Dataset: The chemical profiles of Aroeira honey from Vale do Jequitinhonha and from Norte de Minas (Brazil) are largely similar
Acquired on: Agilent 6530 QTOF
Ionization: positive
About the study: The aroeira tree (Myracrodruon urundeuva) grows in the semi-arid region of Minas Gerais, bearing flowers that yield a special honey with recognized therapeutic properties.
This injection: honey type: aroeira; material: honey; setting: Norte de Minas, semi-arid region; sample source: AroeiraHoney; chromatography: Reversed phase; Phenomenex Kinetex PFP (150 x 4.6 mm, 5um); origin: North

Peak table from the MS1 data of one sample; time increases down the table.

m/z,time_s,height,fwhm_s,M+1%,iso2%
264.123,559,1.8e3,14,-,-
123.099,559,1.7e3,16,-,-
337.091,560,3.0e3,6,26,-
313.123,560,1.4e3,11,-,-
367.078,560,1.3e3,5,-,-
387.164,560,1.2e3,6,-,-
132.081,560,1.2e3,9,-,-
352.106,560,1.1e3,4,-,-
261.127,560,1.1e3,3,-,-
359.159,560,2.5e3,7,-,-
317.115,560,1.4e3,13,-,-
441.300,560,1.2e3,12,-,-
175.088,560,1.1e3,6,-,-
390.182,560,1.1e3,5,-,-
309.124,560,1.1e3,8,-,-
346.091,560,1.1e3,10,-,-
329.172,561,2.9e3,5,-,-
389.178,561,2.6e3,5,-,-
217.098,561,2.3e3,5,-,-
147.984,561,2.2e3,5,-,-
105.043,561,2.0e3,6,-,-
289.126,561,1.8e3,12,-,-
172.060,561,1.5e3,7,-,-
226.963,561,1.3e3,4,-,-
207.031,561,1.2e3,6,-,-
379.282,561,1.1e3,3,-,-
358.151,561,1.1e3,3,-,-
276.955,561,1.1e3,6,-,-
191.002,561,4.6e3,5,-,-
385.052,561,3.0e3,4,22,-
427.039,561,2.6e3,4,-,-
123.046,561,1.9e3,6,-,-
439.158,561,1.8e3,3,-,-
623.046,561,1.7e3,4,-,-
245.078,561,1.4e3,3,-,-
645.229,561,1.3e3,6,-,-
483.148,561,1.1e3,4,-,-
587.075,561,1.1e3,3,-,-
265.003,562,4.9e3,5,23,-
107.049,562,4.8e3,5,-,-
